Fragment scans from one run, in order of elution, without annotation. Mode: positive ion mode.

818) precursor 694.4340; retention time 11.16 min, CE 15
112.896;17, 114.068;15, 128.951;22, 238.953;25, 311.295;66, 352.803;15, 505.346;20, 664.444;17, 681.120;20, 694.433;100

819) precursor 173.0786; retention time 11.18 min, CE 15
104.050;66, 127.057;53, 135.094;58, 141.069;86, 144.083;100, 149.108;60, 157.088;58, 158.094;63, 160.085;63, 160.090;57

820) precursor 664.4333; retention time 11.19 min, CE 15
106.953;22, 122.925;14, 128.948;13, 180.991;13, 409.287;18, 422.190;16, 598.265;13, 629.900;15, 645.159;17, 664.431;100

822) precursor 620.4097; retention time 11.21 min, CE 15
217.044;2, 308.789;2, 311.754;3, 348.322;2, 377.767;3, 423.256;3, 438.734;2, 477.325;2, 494.372;2, 620.410;100

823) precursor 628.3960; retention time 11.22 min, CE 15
122.926;8, 244.890;17, 402.369;8, 421.810;10, 437.934;8, 472.027;11, 522.975;10, 587.319;9, 598.388;25, 628.401;100

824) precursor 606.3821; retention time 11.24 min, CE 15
114.896;23, 200.864;14, 207.028;16, 213.109;20, 221.088;20, 281.049;13, 513.898;16, 561.408;14, 576.392;27, 606.385;100

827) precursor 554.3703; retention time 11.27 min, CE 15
101.892;4, 126.165;3, 135.879;4, 239.047;3, 262.780;2, 271.199;3, 519.628;2, 532.536;3, 540.892;5, 554.367;100

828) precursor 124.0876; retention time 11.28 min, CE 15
101.195;26, 124.088;100

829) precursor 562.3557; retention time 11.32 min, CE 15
139.913;35, 151.111;52, 166.088;77, 217.838;42, 269.136;61, 275.929;35, 340.967;38, 428.966;37, 532.353;100, 532.366;45

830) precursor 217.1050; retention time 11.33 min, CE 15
115.057;100, 132.079;86, 147.097;66, 159.105;52, 162.079;95, 175.122;74, 178.131;62, 187.111;64, 205.084;71, 217.106;81

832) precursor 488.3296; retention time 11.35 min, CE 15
114.066;5, 141.927;5, 155.204;5, 253.166;6, 361.428;5, 409.963;5, 421.959;6, 458.074;5, 486.214;5, 488.331;100

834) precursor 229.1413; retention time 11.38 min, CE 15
107.061;82, 119.069;59, 133.064;67, 149.074;72, 155.075;74, 157.099;56, 169.076;79, 169.172;100, 170.040;59, 173.052;90

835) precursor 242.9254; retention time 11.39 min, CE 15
147.054;57, 151.030;43, 161.110;100, 162.101;46, 170.072;79, 174.114;71, 199.006;57, 203.082;86, 203.117;59, 227.090;46

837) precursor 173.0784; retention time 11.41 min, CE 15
106.078;29, 118.084;38, 131.102;29, 134.073;100, 137.159;32, 149.873;32, 158.026;57, 160.867;35, 165.873;29, 167.944;29

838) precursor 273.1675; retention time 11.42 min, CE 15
114.947;12, 167.112;13, 181.087;10, 190.111;11, 212.108;11, 233.199;23, 235.060;10, 263.043;10, 265.950;12, 273.167;100

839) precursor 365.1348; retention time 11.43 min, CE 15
159.092;60, 197.025;100, 203.052;32, 208.111;46, 249.042;33, 258.097;62, 269.150;49, 283.178;57, 303.154;27, 365.132;60

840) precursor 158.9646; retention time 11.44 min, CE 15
115.055;83, 117.046;100, 117.058;76, 131.076;47, 143.061;47, 143.072;60, 148.082;63

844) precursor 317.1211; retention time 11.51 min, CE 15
148.977;37, 193.068;64, 199.021;32, 199.163;41, 201.126;38, 220.115;40, 244.087;64, 300.272;46, 302.137;31, 317.120;100

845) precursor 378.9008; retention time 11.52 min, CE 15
112.960;62, 154.065;78, 160.099;62, 228.026;100, 263.206;69, 296.710;69, 313.064;66, 347.104;55, 349.366;52

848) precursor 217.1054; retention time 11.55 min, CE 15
106.065;81, 107.074;38, 121.102;71, 135.058;54, 158.100;75, 159.095;50, 163.113;56, 178.124;54, 188.120;100, 217.106;92

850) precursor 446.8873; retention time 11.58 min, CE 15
106.952;77, 142.937;43, 158.968;100, 250.136;31, 265.109;43, 342.327;43, 369.300;57, 377.148;51, 385.268;36, 403.195;34

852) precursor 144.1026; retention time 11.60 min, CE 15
103.956;25, 111.028;36, 115.056;26, 115.851;15, 130.143;15, 137.074;17, 137.830;18, 140.070;41, 144.099;15, 144.104;100

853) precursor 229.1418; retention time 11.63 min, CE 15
106.064;100, 120.081;64, 143.080;80, 146.068;60, 148.083;76, 187.088;60, 189.115;60, 197.091;58, 213.111;76, 229.138;64

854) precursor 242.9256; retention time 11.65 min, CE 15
124.088;100, 143.047;71, 158.096;89, 170.101;87, 175.098;68, 200.130;71, 202.090;68, 203.127;87, 216.128;84, 227.138;66

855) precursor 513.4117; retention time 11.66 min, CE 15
106.952;28, 167.092;10, 255.057;14, 283.260;9, 332.950;9, 377.411;9, 381.051;12, 457.329;11, 478.184;9, 513.412;100

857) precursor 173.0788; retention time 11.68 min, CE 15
112.034;98, 114.072;96, 116.153;69, 132.078;100, 136.109;91, 136.830;70, 143.915;72, 144.077;87, 146.094;63, 158.095;56

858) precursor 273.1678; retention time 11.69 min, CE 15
103.990;55, 107.074;50, 134.062;100, 143.078;76, 171.924;88, 188.077;94, 196.134;59, 204.250;94, 237.837;59, 257.133;62

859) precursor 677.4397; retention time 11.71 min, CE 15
200.866;28, 255.977;22, 295.911;23, 313.080;44, 351.231;25, 509.457;44, 515.260;25, 537.786;22, 563.814;23, 677.443;100

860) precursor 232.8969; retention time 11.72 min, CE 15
103.052;100, 107.957;55, 120.080;65, 122.095;58, 134.098;55, 135.094;48, 166.116;60, 189.115;73, 191.158;77, 192.093;90

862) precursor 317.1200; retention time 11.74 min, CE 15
122.940;77, 135.132;55, 142.061;81, 176.113;95, 182.894;69, 236.203;66, 272.317;66, 306.820;67, 315.254;56, 317.122;100

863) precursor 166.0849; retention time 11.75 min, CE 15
105.049;91, 111.093;36, 115.056;31, 129.053;56, 142.086;45, 148.114;38, 150.022;29, 152.063;34, 153.069;100, 166.084;60

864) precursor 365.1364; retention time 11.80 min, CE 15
169.094;35, 207.173;33, 210.936;35, 229.065;56, 232.088;42, 234.821;100, 235.102;36, 243.099;51, 257.133;60, 365.136;51

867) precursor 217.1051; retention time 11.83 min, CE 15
100.852;68, 122.084;56, 128.050;68, 145.090;86, 147.094;46, 160.110;58, 183.092;46, 192.149;92, 200.211;100, 202.041;50

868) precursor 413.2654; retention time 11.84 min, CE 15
170.943;48, 279.056;59, 289.070;43, 289.119;100, 289.206;76, 298.296;89, 308.360;35, 321.159;48, 347.089;48, 371.164;37

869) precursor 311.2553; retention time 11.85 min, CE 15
151.171;46, 158.029;68, 158.071;56, 174.057;66, 184.885;59, 209.102;88, 255.152;100, 268.264;88, 282.279;46, 286.151;78

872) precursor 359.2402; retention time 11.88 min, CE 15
130.858;5, 168.988;5, 181.102;5, 277.839;5, 311.006;6, 314.205;4, 315.138;6, 320.912;11, 321.970;5, 359.240;100

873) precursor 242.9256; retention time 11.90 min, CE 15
124.089;74, 137.083;42, 141.111;45, 144.073;37, 172.110;37, 174.103;46, 184.088;67, 185.056;100, 189.117;47, 217.133;43

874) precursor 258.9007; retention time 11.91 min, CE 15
103.054;56, 119.065;56, 132.101;52, 135.109;43, 160.115;56, 161.082;44, 181.131;44, 201.143;100, 215.152;50, 228.152;56

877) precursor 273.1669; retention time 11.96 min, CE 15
140.168;65, 170.100;65, 174.100;79, 176.143;85, 183.095;100, 185.210;69, 195.144;54, 215.082;44, 215.124;42, 216.082;50

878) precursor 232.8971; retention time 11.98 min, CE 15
122.072;34, 122.096;35, 134.099;35, 144.081;44, 149.109;35, 172.110;43, 174.089;50, 174.132;40, 176.119;42, 192.140;100

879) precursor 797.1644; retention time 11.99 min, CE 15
107.057;65, 114.893;71, 161.024;59, 489.365;75, 515.761;100, 518.450;65, 602.968;67, 616.215;71, 653.530;61, 685.490;65

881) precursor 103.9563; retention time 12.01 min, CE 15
100.063;100, 102.051;97

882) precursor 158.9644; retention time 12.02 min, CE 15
112.888;97, 131.072;82, 134.073;70, 138.825;82, 140.053;67, 142.067;100

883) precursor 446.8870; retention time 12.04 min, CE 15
106.951;30, 174.938;93, 242.924;89, 266.986;100, 313.068;48, 334.184;34, 369.302;91, 370.299;43, 388.149;30, 394.933;75

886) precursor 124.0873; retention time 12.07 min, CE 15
102.010;45, 108.081;34, 117.013;45, 119.034;100, 119.156;45, 119.846;36, 122.052;29, 122.067;41, 124.086;91

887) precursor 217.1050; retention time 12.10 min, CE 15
107.057;59, 121.064;51, 145.069;67, 149.081;51, 150.040;100, 159.076;89, 162.107;82, 174.129;53, 179.988;60, 200.117;62

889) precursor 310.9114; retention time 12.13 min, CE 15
122.061;33, 167.075;100, 180.080;67, 187.122;35, 198.045;44, 214.112;44, 251.122;35, 267.161;49, 275.211;84, 276.176;77

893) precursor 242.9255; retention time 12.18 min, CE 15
117.060;97, 131.075;77, 146.096;73, 148.088;97, 149.849;50, 156.161;100, 171.116;53, 176.146;50, 182.156;73

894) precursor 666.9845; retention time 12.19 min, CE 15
106.951;64, 107.955;46, 158.963;100, 200.951;50, 242.923;59, 283.260;66, 335.858;37, 521.054;46, 624.795;54, 630.945;49

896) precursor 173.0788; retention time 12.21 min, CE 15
119.941;95, 121.076;60, 143.043;60, 144.086;52, 147.095;100, 149.021;59, 152.156;78, 156.945;84, 171.077;84, 173.079;66

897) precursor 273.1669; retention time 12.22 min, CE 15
125.091;17, 143.072;17, 161.070;19, 162.089;27, 172.116;18, 173.105;26, 187.133;22, 196.112;37, 221.185;19, 273.166;100

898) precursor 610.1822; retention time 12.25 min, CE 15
147.067;25, 221.084;55, 267.000;55, 281.051;65, 285.011;11, 326.966;12, 355.069;100, 356.072;38, 400.986;20, 610.178;11

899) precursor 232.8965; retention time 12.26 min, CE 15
127.088;50, 135.054;53, 136.089;77, 149.107;50, 170.068;53, 172.086;47, 176.145;83, 177.071;53, 192.114;100, 203.072;53

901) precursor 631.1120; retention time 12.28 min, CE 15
250.867;17, 413.829;23, 430.686;15, 485.221;21, 490.521;15, 525.155;16, 546.868;21, 551.575;26, 631.105;83, 631.117;100

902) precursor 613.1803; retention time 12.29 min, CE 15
221.087;57, 223.080;57, 267.000;68, 268.997;74, 283.046;61, 355.074;62, 356.066;66, 357.068;100, 358.071;66, 359.063;44

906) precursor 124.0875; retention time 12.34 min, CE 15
101.912;43, 107.063;48, 112.954;46, 113.897;36, 121.917;79, 121.938;72, 124.085;100

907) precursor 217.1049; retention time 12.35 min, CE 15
126.047;100, 134.059;44, 135.081;69, 137.068;42, 148.085;47, 163.035;62, 174.102;76, 175.108;47, 176.095;82, 217.105;84

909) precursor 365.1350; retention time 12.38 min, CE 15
126.897;40, 158.100;75, 185.085;40, 195.005;47, 198.996;40, 201.238;42, 231.102;74, 326.962;46, 341.118;60, 365.139;100

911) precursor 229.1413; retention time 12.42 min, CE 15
114.980;93, 131.072;95, 133.999;57, 135.149;64, 146.994;66, 164.920;100, 189.111;71, 208.988;59, 216.073;61, 217.004;66

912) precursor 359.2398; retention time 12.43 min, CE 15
138.850;12, 171.984;6, 228.044;5, 246.147;11, 260.167;6, 293.109;6, 315.137;7, 316.686;5, 333.112;6, 359.242;100

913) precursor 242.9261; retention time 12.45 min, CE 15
139.124;54, 156.063;46, 159.080;71, 161.123;54, 163.077;88, 173.100;100, 177.018;54, 184.960;56, 186.091;66, 226.089;68

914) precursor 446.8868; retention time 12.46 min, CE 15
106.948;67, 108.950;67, 176.938;48, 192.814;100, 203.913;57, 258.133;48, 369.294;50, 370.349;55, 404.974;52, 429.052;71

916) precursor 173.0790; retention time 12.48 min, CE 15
105.989;95, 122.977;68, 130.068;100, 133.076;80, 133.922;71, 145.053;76, 148.999;85, 152.826;68, 158.097;100, 161.002;98

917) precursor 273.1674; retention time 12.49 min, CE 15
133.104;22, 146.097;13, 150.056;20, 176.095;15, 180.081;24, 182.230;20, 209.108;19, 217.132;17, 232.232;21, 273.167;100

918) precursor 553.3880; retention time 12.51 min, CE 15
213.053;28, 224.029;57, 226.953;29, 281.057;34, 313.182;93, 317.771;49, 320.325;28, 348.946;69, 386.912;36, 553.390;100

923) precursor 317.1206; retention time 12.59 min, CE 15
130.967;45, 131.075;81, 135.088;40, 172.087;45, 197.110;62, 225.131;55, 267.064;66, 300.164;51, 301.308;45, 317.120;100

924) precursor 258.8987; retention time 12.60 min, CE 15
105.038;76, 105.070;80, 130.064;67, 132.101;67, 151.133;66, 200.105;100, 202.129;73, 210.087;73, 214.163;73, 215.013;97

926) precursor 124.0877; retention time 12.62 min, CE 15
100.954;17, 101.060;15, 101.926;12, 107.061;16, 114.932;14, 120.022;8, 124.089;100

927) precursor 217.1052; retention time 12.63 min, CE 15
106.066;85, 132.068;43, 135.077;82, 142.952;40, 143.072;40, 149.132;37, 161.121;46, 191.010;49, 215.105;37, 217.106;100

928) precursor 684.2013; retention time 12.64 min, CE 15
207.031;31, 221.085;53, 266.999;29, 281.052;23, 341.017;100, 342.015;36, 355.069;47, 429.087;52, 430.082;16, 431.091;19

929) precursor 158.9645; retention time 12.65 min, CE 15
143.073;35, 145.076;100, 147.081;35, 152.953;35

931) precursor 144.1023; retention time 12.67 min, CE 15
102.948;32, 113.099;41, 117.158;27, 119.012;24, 123.848;27, 129.107;26, 130.083;38, 133.091;31, 139.893;38, 144.104;100

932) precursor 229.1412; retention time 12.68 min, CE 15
132.079;47, 134.082;37, 165.837;44, 173.069;53, 174.103;35, 174.126;100, 174.131;39, 175.105;45, 176.133;35, 189.115;39

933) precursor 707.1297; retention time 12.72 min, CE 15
209.958;32, 232.899;31, 242.927;99, 284.825;35, 368.871;27, 373.126;32, 377.750;35, 442.371;29, 705.513;29, 707.125;100

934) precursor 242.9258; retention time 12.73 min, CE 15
104.041;88, 106.030;64, 157.060;65, 161.082;76, 161.096;76, 166.063;100, 178.140;65, 197.060;59, 198.128;68, 228.112;68

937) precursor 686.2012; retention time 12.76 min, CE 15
133.032;48, 222.082;40, 267.004;59, 341.014;100, 342.029;41, 343.015;61, 356.068;78, 429.086;80, 431.089;48, 508.580;55

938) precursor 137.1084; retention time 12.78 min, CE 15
110.072;52, 110.083;40, 119.087;71, 137.111;100

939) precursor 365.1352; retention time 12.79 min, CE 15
131.061;37, 136.078;48, 174.015;100, 201.142;38, 236.081;35, 295.232;28, 302.194;65, 323.117;53, 325.925;30, 365.136;28

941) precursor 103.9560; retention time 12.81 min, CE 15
101.502;100

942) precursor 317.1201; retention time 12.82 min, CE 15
109.102;32, 161.149;40, 175.101;34, 184.895;32, 204.075;41, 229.183;41, 235.169;32, 249.153;59, 287.139;32, 317.117;100

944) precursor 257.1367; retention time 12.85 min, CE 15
132.104;67, 136.088;78, 151.098;53, 169.079;56, 187.124;61, 189.085;92, 234.199;47, 257.136;100

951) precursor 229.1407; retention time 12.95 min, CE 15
110.125;49, 123.079;51, 147.869;56, 165.885;59, 182.866;88, 186.779;100, 199.091;59, 201.864;61, 222.032;61, 226.991;78

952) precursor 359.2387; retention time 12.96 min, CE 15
151.169;4, 235.828;4, 263.136;8, 268.790;4, 271.763;6, 279.100;4, 280.791;5, 313.201;7, 314.000;7, 359.241;100

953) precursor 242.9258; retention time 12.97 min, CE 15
105.071;45, 130.066;45, 146.065;49, 152.063;55, 175.109;68, 176.085;57, 183.974;100, 202.125;51, 212.108;60, 226.163;51

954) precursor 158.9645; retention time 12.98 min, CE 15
123.088;100, 135.054;76, 143.072;80

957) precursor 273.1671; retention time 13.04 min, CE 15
105.047;50, 134.097;25, 147.106;71, 149.079;26, 187.142;34, 205.137;42, 216.175;27, 217.145;25, 255.177;56, 273.170;100

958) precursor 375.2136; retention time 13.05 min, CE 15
175.034;41, 190.049;89, 192.123;46, 208.089;76, 248.135;49, 255.230;100, 307.120;51, 308.828;95, 315.113;46, 319.170;97

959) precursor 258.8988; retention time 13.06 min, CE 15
137.067;36, 144.086;41, 151.124;44, 168.080;43, 170.098;30, 188.107;100, 203.131;29, 203.136;55, 207.988;34, 217.135;43

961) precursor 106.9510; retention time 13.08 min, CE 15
101.514;96, 102.865;71, 103.841;62, 104.120;100, 105.215;79, 105.284;79, 105.332;74, 105.381;100

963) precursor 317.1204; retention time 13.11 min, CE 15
116.052;16, 120.080;29, 160.098;29, 175.100;30, 237.110;26, 238.928;24, 259.143;48, 261.125;26, 283.132;21, 317.119;100

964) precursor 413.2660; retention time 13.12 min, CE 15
134.035;43, 178.036;68, 238.063;73, 269.039;54, 325.209;70, 368.136;54, 375.198;100, 375.261;92, 398.311;54, 413.263;89

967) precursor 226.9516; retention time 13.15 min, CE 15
117.045;41, 131.063;39, 134.093;64, 140.083;75, 148.086;100, 149.071;35, 161.973;54, 176.107;45, 189.116;45, 213.118;59

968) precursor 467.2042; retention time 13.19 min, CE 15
122.926;18, 187.147;18, 198.964;55, 242.959;20, 255.930;13, 311.087;41, 355.071;28, 355.085;31, 367.720;19, 467.207;100

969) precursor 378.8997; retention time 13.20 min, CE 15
108.996;35, 184.983;32, 210.127;39, 215.026;27, 221.052;100, 232.966;35, 244.848;53, 258.127;26

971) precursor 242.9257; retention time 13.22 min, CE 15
103.054;67, 120.862;55, 146.940;100, 163.211;64, 172.113;54, 172.153;87, 182.137;88, 197.102;76, 230.035;54, 239.939;55

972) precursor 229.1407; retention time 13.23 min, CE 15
130.063;27, 132.080;12, 138.913;17, 146.071;16, 147.044;12, 148.089;100, 148.111;11, 158.100;19, 213.109;17, 229.141;17

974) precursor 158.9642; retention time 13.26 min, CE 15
116.051;100, 117.023;65, 117.057;67, 129.943;30, 135.984;37, 136.086;39, 145.076;78, 146.082;65, 146.098;41, 156.078;26

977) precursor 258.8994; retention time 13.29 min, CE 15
106.066;61, 107.052;84, 118.063;45, 122.079;49, 132.070;47, 144.077;47, 161.012;67, 192.832;53, 203.093;86, 205.060;100

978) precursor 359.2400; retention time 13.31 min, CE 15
117.057;7, 139.153;4, 158.967;11, 237.119;5, 279.024;7, 290.143;6, 313.198;5, 318.668;5, 346.857;9, 359.239;100

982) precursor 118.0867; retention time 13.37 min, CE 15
101.323;28, 103.678;100, 118.089;92

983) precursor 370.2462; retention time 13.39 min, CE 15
112.923;48, 124.087;100, 174.882;34, 180.862;57, 186.927;28, 192.804;29, 200.090;30, 214.915;48, 232.888;29, 343.788;32

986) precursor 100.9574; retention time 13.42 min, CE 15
100.924;100

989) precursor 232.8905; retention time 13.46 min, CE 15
111.849;36, 120.927;37, 123.042;67, 132.903;100, 150.078;39, 150.912;40, 154.905;36, 167.915;39, 177.920;35, 193.926;43

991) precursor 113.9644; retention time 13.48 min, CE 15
101.368;50, 101.412;100, 104.289;81, 104.471;41, 105.446;98, 106.033;74, 107.792;28, 111.828;38

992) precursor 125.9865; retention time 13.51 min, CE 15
112.967;100

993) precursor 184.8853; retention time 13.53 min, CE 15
101.950;57, 130.899;100, 143.921;88, 146.954;44

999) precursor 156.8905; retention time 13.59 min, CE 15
112.795;100

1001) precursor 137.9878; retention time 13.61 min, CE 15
100.959;45, 107.985;38, 108.061;100, 116.935;74, 120.033;45, 122.026;79, 128.157;36

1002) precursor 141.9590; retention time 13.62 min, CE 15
112.893;21, 129.533;23, 138.948;100

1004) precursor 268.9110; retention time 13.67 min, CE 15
132.907;65, 148.927;92, 150.915;81, 156.888;100, 157.895;53, 166.929;50, 166.933;90, 173.918;64, 209.894;55, 230.138;55

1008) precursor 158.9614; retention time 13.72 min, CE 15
128.063;93, 131.080;100

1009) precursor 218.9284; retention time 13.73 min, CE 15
100.935;31, 113.011;36, 116.949;32, 118.920;100, 121.917;41, 136.931;45, 149.907;32, 168.926;27, 181.916;34, 202.990;32

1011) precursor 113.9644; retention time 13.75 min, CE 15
102.258;46, 103.479;100, 107.799;73

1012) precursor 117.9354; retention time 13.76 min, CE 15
114.701;100

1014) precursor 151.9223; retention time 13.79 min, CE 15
111.969;44, 113.965;100, 113.969;28, 134.149;71, 140.999;25

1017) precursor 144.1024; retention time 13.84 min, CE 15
102.056;100, 102.954;59, 126.395;65, 144.104;58

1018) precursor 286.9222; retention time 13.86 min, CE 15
111.891;35, 148.922;45, 157.898;43, 158.921;30, 196.905;48, 205.908;32, 209.872;100, 227.883;86, 229.872;56, 230.872;46

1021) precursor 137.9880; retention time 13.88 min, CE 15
117.164;100, 126.618;74, 134.188;100, 134.593;74

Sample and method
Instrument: Waters SYNAPT G2-S
